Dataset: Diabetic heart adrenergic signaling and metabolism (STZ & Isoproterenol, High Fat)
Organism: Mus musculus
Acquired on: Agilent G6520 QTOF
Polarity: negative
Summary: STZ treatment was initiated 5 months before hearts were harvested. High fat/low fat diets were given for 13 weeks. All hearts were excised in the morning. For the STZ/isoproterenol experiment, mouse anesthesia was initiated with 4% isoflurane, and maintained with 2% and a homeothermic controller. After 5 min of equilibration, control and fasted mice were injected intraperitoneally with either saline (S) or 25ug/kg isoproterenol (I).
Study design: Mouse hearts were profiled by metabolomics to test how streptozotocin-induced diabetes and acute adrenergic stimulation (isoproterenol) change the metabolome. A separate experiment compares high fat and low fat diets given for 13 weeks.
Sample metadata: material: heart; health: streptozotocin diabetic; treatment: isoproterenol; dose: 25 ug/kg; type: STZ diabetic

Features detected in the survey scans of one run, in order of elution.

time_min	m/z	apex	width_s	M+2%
7.31	743.526	1.4e3	76	-
7.31	876.569	1.3e3	9	-
7.31	253.212	1.1e3	34	-
7.33	802.538	1.3e3	77	-
7.33	208.062	1.2e3	26	-
7.33	107.048	9.5e2	12	-
7.34	176.041	1.6e3	143	-
7.34	872.534	1.2e3	13	-
7.36	878.574	3.4e3	54	-
7.36	756.535	2.5e3	60	-
7.36	698.475	2.2e3	61	-
7.36	644.280	1.6e3	28	-
7.36	751.518	9.0e2	43	-
7.36	657.558	8.0e2	6	-
7.38	846.598	2.2e3	42	-
7.38	671.455	1.5e3	34	-
7.38	835.508	8.1e2	36	-
7.39	854.537	2.7e3	51	-
7.39	821.545	1.4e3	12	-
7.39	359.109	1.0e3	23	-
7.39	782.544	8.6e2	43	-
7.41	285.093	2.5e3	63	-
7.41	726.488	1.1e3	50	-
7.41	814.526	8.7e2	29	-
7.43	796.526	9.9e2	67	-
7.43	727.510	9.3e2	14	-
7.44	822.557	2.3e3	132	-
7.44	620.589	1.3e3	16	-
7.44	693.436	9.1e2	33	-
7.46	742.524	2.7e3	81	-
7.46	881.557	9.7e2	41	-
7.48	356.212	1.6e3	18	-
7.48	856.524	1.5e3	57	-
7.48	247.042	1.0e3	7	-
7.48	328.230	1.0e3	17	-
7.48	465.141	9.5e2	10	-
7.49	830.490	1.6e3	30	-
7.51	800.530	1.6e3	77	-
7.51	830.481	1.6e3	11	-
7.53	677.236	1.9e3	25	58
7.53	723.480	1.5e3	50	-
7.53	763.503	1.3e3	29	-
7.53	641.259	9.7e2	27	-
7.54	139.981	2.2e3	36	-
7.54	479.165	1.1e3	174	-
7.54	196.073	9.9e2	8	-
7.56	442.126	1.3e3	68	-
7.56	146.024	9.1e2	76	-
7.59	764.513	8.3e2	9	-
7.63	149.983	4.0e3	14	-
7.63	622.297	8.8e2	10	-
7.64	157.117	1.1e3	33	-
7.64	194.045	9.6e2	19	-
7.66	331.258	1.4e3	112	-
7.66	711.926	8.4e2	94	-
7.68	184.006	1.8e3	15	-
7.68	157.083	1.4e3	26	-
7.68	825.548	1.4e3	25	-
7.68	620.585	1.3e3	126	-
7.68	248.971	9.0e2	9	-
7.69	253.211	1.0e3	43	-
7.69	724.490	9.1e2	75	-
7.69	275.102	8.7e2	48	-
7.71	247.039	1.4e3	61	-
7.71	671.454	1.3e3	30	-
7.73	658.564	1.2e3	72	-
7.73	575.474	1.1e3	11	-
7.73	208.066	1.1e3	42	-
7.74	871.520	2.5e3	57	-
7.74	772.509	1.4e3	35	-
7.74	116.960	1.1e3	49	-
7.74	801.532	8.6e2	46	-
7.74	621.589	7.9e2	25	-
7.76	804.541	9.7e2	21	-
7.76	693.443	8.3e2	15	-
7.76	289.057	7.9e2	17	-
7.78	814.521	8.3e2	25	-
7.79	116.960	1.1e3	19	-
7.81	483.108	2.6e3	56	-
7.81	596.514	2.3e3	44	-
7.81	872.525	1.4e3	60	-
7.81	407.150	1.4e3	94	-
7.81	258.915	1.4e3	53	-
7.81	716.509	1.3e3	67	-
7.81	232.996	1.0e3	11	-
7.82	657.565	1.2e3	60	-
7.82	642.547	1.1e3	44	-
7.82	321.087	1.0e3	17	-
7.84	171.098	1.2e3	30	-
7.84	727.502	8.1e2	41	-
7.86	99.006	2.6e3	15	-
7.87	159.065	2.9e3	13	-
7.87	173.112	2.4e3	9	-
7.89	750.522	1.5e3	103	-
7.91	599.222	2.4e3	42	-
7.91	443.122	2.0e3	105	-
7.91	825.551	1.1e3	25	-
7.91	847.578	9.1e2	14	-
7.92	441.123	3.7e3	71	-
7.92	172.954	2.3e3	134	-
7.92	769.532	1.2e3	87	-
7.92	597.516	1.0e3	40	-
7.94	165.050	3.2e3	13	-
7.94	673.489	1.6e3	36	-
7.94	407.145	9.3e2	14	-
7.94	778.545	8.5e2	42	-
7.94	858.510	8.4e2	13	-
7.96	277.211	3.8e3	57	-
7.96	571.276	1.4e3	16	-
7.96	188.018	8.8e2	10	-
7.96	855.549	8.3e2	15	-
7.96	717.507	8.0e2	32	-
7.97	574.469	4.0e3	46	-
7.97	537.497	2.4e3	47	-
7.97	773.517	1.0e3	29	-
7.97	763.498	1.0e3	28	-
7.97	164.030	9.1e2	13	-
7.97	749.484	9.0e2	9	-
7.99	120.038	1.9e3	16	-
7.99	134.057	1.7e3	12	-
8.01	573.474	4.0e3	47	-
8.02	539.129	1.5e3	30	-
8.02	267.067	1.1e3	12	-
8.04	136.005	1.1e3	8	-
8.04	237.088	9.9e2	15	-
8.06	776.535	3.6e3	166	-
8.06	248.968	1.1e3	29	-
8.06	116.957	9.3e2	8	-
8.06	227.194	9.3e2	24	-
8.06	278.215	8.6e2	58	-
8.07	649.447	1.5e3	61	-
8.07	465.129	9.9e2	12	-
8.07	858.512	9.4e2	8	-
8.07	804.545	8.1e2	23	-
8.09	769.539	8.9e2	8	-
8.09	943.496	8.4e2	15	-
8.09	328.229	8.3e2	36	-
8.11	154.943	1.8e3	79	-
8.11	806.498	1.6e3	24	-
8.11	777.539	1.3e3	87	-
8.11	253.210	1.0e3	16	-
8.11	122.965	9.0e2	29	-
8.11	247.037	8.5e2	12	-
8.14	285.098	2.2e3	23	-
8.14	684.585	8.9e2	83	-
8.16	171.099	1.1e3	20	-
8.16	751.512	7.9e2	12	-
8.17	824.553	1.2e3	8	-
8.17	141.013	1.2e3	78	-
8.17	600.225	1.1e3	29	-
8.17	286.099	7.8e2	13	-
8.19	635.197	1.5e3	65	-
8.19	330.957	1.2e3	7	-
8.19	1056.524	9.3e2	15	-
8.19	938.977	7.9e2	135	-
8.21	328.955	1.7e3	15	-
8.21	147.045	1.5e3	13	-
8.21	475.952	1.0e3	9	-
8.21	637.195	8.3e2	26	-
8.21	701.471	8.3e2	19	-
8.21	691.970	7.8e2	30	-
8.22	183.958	3.4e3	14	-
8.22	883.550	1.0e3	18	-
8.24	309.217	2.1e3	42	-
8.24	182.044	1.4e3	25	-
8.26	580.958	1.4e3	10	-
8.26	289.048	1.1e3	23	-
8.26	658.558	1.1e3	15	-
8.26	514.273	8.5e2	15	-
8.27	881.551	4.1e3	32	-
8.27	598.486	1.4e3	25	-
8.27	433.963	1.4e3	21	-
8.27	1056.538	9.3e2	11	-
8.27	401.939	9.1e2	21	-
8.29	564.985	3.4e3	13	24
8.29	1032.528	2.1e3	21	-
8.29	433.966	1.5e3	18	-
8.29	544.005	1.5e3	24	-
8.29	908.569	1.0e3	32	-
8.29	865.562	8.1e2	22	-
8.31	832.497	3.4e3	30	-
8.31	723.498	1.4e3	53	-
8.31	253.213	1.0e3	18	-
8.31	593.861	7.9e2	29	-
8.31	830.982	7.8e2	11	-
8.32	558.978	2.1e3	15	-
8.32	544.999	1.9e3	28	-
8.32	206.048	1.6e3	6	-
8.32	808.999	1.5e3	21	-
8.32	419.983	1.3e3	13	-
8.32	145.986	9.6e2	26	-
8.34	907.563	1.8e3	32	-
8.34	1033.530	1.4e3	18	-
8.34	288.969	1.3e3	32	-
8.34	940.017	1.0e3	18	-
8.34	1186.710	8.3e2	12	-
8.34	208.066	8.0e2	17	-
8.36	1065.032	8.6e2	15	-
8.37	410.120	2.2e3	28	-
8.37	592.352	1.5e3	80	-
8.37	329.231	1.5e3	21	-
8.37	538.998	1.0e3	12	-
8.39	536.996	3.7e3	34	-
8.39	421.218	2.4e3	76	-
8.39	211.128	2.1e3	14	-
8.39	815.010	1.7e3	19	-
8.39	538.994	1.2e3	26	-
8.39	629.166	9.1e2	38	-
8.39	929.551	8.5e2	50	-
8.41	806.482	2.0e3	26	28
8.41	141.014	1.3e3	19	-
8.41	660.147	8.9e2	26	-
8.42	749.497	1.4e3	8	-
8.42	915.567	1.3e3	40	-
8.42	236.088	1.2e3	13	-
8.42	934.012	1.1e3	19	-
8.44	787.019	2.5e3	46	-
8.44	700.465	1.9e3	22	-
8.44	701.462	1.5e3	21	-
8.44	749.507	1.3e3	16	-
8.44	419.989	1.2e3	8	-
8.44	1185.709	1.1e3	33	-
8.44	834.510	1.1e3	35	-
8.44	1121.998	9.6e2	331	-
8.44	391.279	9.3e2	55	-
8.44	184.093	8.8e2	23	-
8.44	662.009	8.2e2	39	-
8.44	422.221	7.9e2	27	-
8.45	912.033	1.6e3	49	-
8.45	889.548	1.4e3	27	-
8.45	408.138	1.3e3	30	-
8.45	750.510	1.2e3	9	-
8.45	893.570	1.0e3	24	-
8.45	108.009	7.9e2	38	-
8.47	390.160	1.0e3	14	-
8.47	914.030	9.0e2	12	-
8.49	237.085	1.6e3	31	-
8.49	917.577	9.9e2	28	-
8.50	913.550	1.8e3	79	-
8.50	937.987	1.1e3	98	-
8.52	699.462	3.0e3	28	-
8.52	900.542	1.5e3	53	-
8.54	931.562	1.3e3	34	-
8.54	422.090	1.2e3	15	-
8.55	912.551	4.1e3	83	-
8.57	891.538	3.8e3	56	-
8.57	202.103	1.4e3	18	-
8.57	893.558	1.0e3	6	-
8.59	899.540	1.9e3	61	-
8.59	789.018	1.2e3	28	-
8.60	128.028	2.9e3	10	-
8.62	341.076	2.1e3	13	-
8.64	889.542	1.4e3	13	-
8.65	1073.086	9.1e2	15	-
8.67	204.062	1.4e3	14	-
8.69	397.013	8.8e2	28	-
8.69	914.033	8.0e2	11	-
8.69	253.014	7.9e2	11	-
8.70	1063.595	3.4e3	26	-
8.70	210.039	2.4e3	12	-
8.70	790.496	1.4e3	41	-
8.70	252.016	1.3e3	24	-
8.72	1189.106	3.3e3	26	-
8.72	149.024	9.3e2	7	-
8.75	1062.098	3.7e3	27	-
8.75	1025.033	1.5e3	8	-
8.75	754.061	1.2e3	24	-
8.77	1127.100	3.4e3	28	-
8.77	1189.608	2.6e3	26	-
8.77	1000.585	9.4e2	5	-
8.77	253.011	9.0e2	31	-
8.77	999.588	8.9e2	19	-
8.79	1064.094	2.0e3	26	-
8.80	1045.996	3.4e3	35	-
8.80	1190.099	1.4e3	28	-
8.80	936.593	1.0e3	16	-
8.82	130.085	1.2e3	31	-
8.84	1063.096	4.1e3	25	-
8.84	1199.099	3.0e3	35	-
8.84	1126.600	3.0e3	26	-
8.84	172.094	2.3e3	10	-
8.84	1137.591	1.1e3	35	-
8.84	1000.595	1.0e3	12	-
8.85	999.904	1.9e3	10	-
8.85	1046.996	1.7e3	28	-
8.85	1025.063	1.3e3	19	-
8.87	503.036	3.0e3	38	-
8.87	1001.902	1.8e3	10	-
8.87	158.080	1.1e3	8	-
8.87	808.503	9.6e2	7	-
8.89	1072.586	1.7e3	33	50
8.89	1127.601	1.1e3	27	-
8.90	1135.595	2.0e3	33	-
8.92	1135.093	3.1e3	35	-
8.94	1073.090	1.2e3	29	-
8.95	1148.080	4.0e3	39	22
8.95	1137.091	2.0e3	34	-
8.97	1147.084	2.9e3	40	-
8.97	647.036	2.5e3	42	-
8.97	277.210	1.0e3	38	-
8.97	1146.589	9.3e2	19	52
8.99	1074.087	9.7e2	30	-
9.00	1083.587	8.6e2	20	-
9.00	649.033	8.3e2	44	-
9.02	1022.072	3.8e3	39	-
9.02	525.017	1.1e3	30	-
9.04	121.026	1.3e3	10	-
9.05	648.032	3.7e3	46	-
9.05	206.006	2.3e3	37	-
9.05	934.015	9.4e2	11	-
9.07	1168.064	3.5e3	14	54
9.09	265.040	1.0e3	16	-
9.09	922.032	8.0e2	14	-
9.10	190.050	3.8e3	10	-
9.10	1190.051	2.5e3	10	44
9.10	808.999	1.7e3	16	-
9.10	750.515	1.2e3	11	-
9.10	120.035	8.1e2	33	-
9.12	129.044	1.1e3	10	-
9.12	592.856	1.0e3	9	-
9.13	558.977	2.5e3	13	-
9.13	895.560	1.1e3	8	-
9.13	820.503	1.0e3	31	-
9.13	253.214	7.9e2	7	-
9.15	163.996	3.7e3	22	-
9.15	1087.013	3.4e3	10	49
9.15	292.981	1.7e3	12	-
9.15	173.113	1.7e3	12	-
9.15	691.984	1.5e3	12	-
9.15	310.989	1.3e3	10	-
9.15	830.981	1.2e3	10	-
9.15	792.534	1.2e3	9	-
9.15	771.501	1.2e3	45	-
9.17	983.981	3.9e3	12	31
9.17	689.998	3.6e3	9	-
9.17	962.004	3.5e3	9	35
9.17	310.991	1.9e3	9	-
9.17	145.986	1.2e3	12	-
9.17	852.960	8.4e2	8	-
9.18	580.958	2.2e3	12	-
9.18	1108.997	2.1e3	9	-
9.18	433.966	1.5e3	16	-
9.18	134.057	1.2e3	10	-
9.18	749.511	1.1e3	19	-
9.18	1110.991	8.4e2	7	-
9.18	539.125	7.8e2	5	-
9.20	176.035	3.5e3	12	-
9.20	313.007	1.6e3	7	-
9.20	1130.978	1.5e3	7	-
9.20	188.088	1.1e3	12	-
9.20	592.852	1.0e3	31	-
9.22	1005.968	2.4e3	8	42
9.22	1152.961	1.2e3	7	-
9.22	750.526	1.1e3	26	-
9.22	727.955	1.1e3	10	-
9.22	880.029	1.1e3	10	-
9.22	1180.526	9.2e2	13	-
9.23	622.944	3.5e3	10	50
9.23	733.032	2.5e3	9	-
9.23	769.937	1.9e3	8	-
9.23	468.074	1.8e3	17	-
9.23	327.225	1.7e3	63	-
9.23	771.934	1.3e3	10	-
9.23	1063.927	8.9e2	6	-
9.23	351.012	8.3e2	6	-
9.25	328.956	3.9e3	14	-
9.25	643.997	2.8e3	12	-
9.25	477.948	2.6e3	12	-
9.25	937.986	1.7e3	59	-
9.25	754.084	1.6e3	12	-
9.25	158.078	1.4e3	10	-
9.25	533.908	1.3e3	12	-
9.25	916.932	1.2e3	9	-
9.25	629.160	1.0e3	15	-
9.25	848.946	7.9e2	5	-
9.27	321.078	4.1e3	19	-
9.27	607.091	3.8e3	15	-
9.27	461.028	2.3e3	16	-
9.27	775.139	1.5e3	15	-
9.27	812.046	1.5e3	12	-
9.27	790.988	1.4e3	11	-
9.27	792.530	1.1e3	51	-
9.27	814.042	9.0e2	14	-
9.27	901.076	8.8e2	9	-
9.27	501.017	8.2e2	8	-
9.27	907.533	8.1e2	7	-
9.27	289.049	7.8e2	5	-
9.28	1179.522	1.6e3	13	-
9.28	519.070	1.2e3	5	-
9.28	615.063	1.0e3	11	-
9.28	535.902	9.9e2	9	-
9.28	870.000	8.8e2	12	-
9.28	286.095	8.5e2	28	-
9.28	572.469	7.8e2	22	-
9.30	554.962	2.0e3	19	-
9.30	645.997	1.7e3	6	-
9.30	489.127	1.4e3	16	-
9.30	308.026	1.4e3	15	-
9.30	386.914	1.4e3	20	-
9.30	197.027	1.3e3	15	-
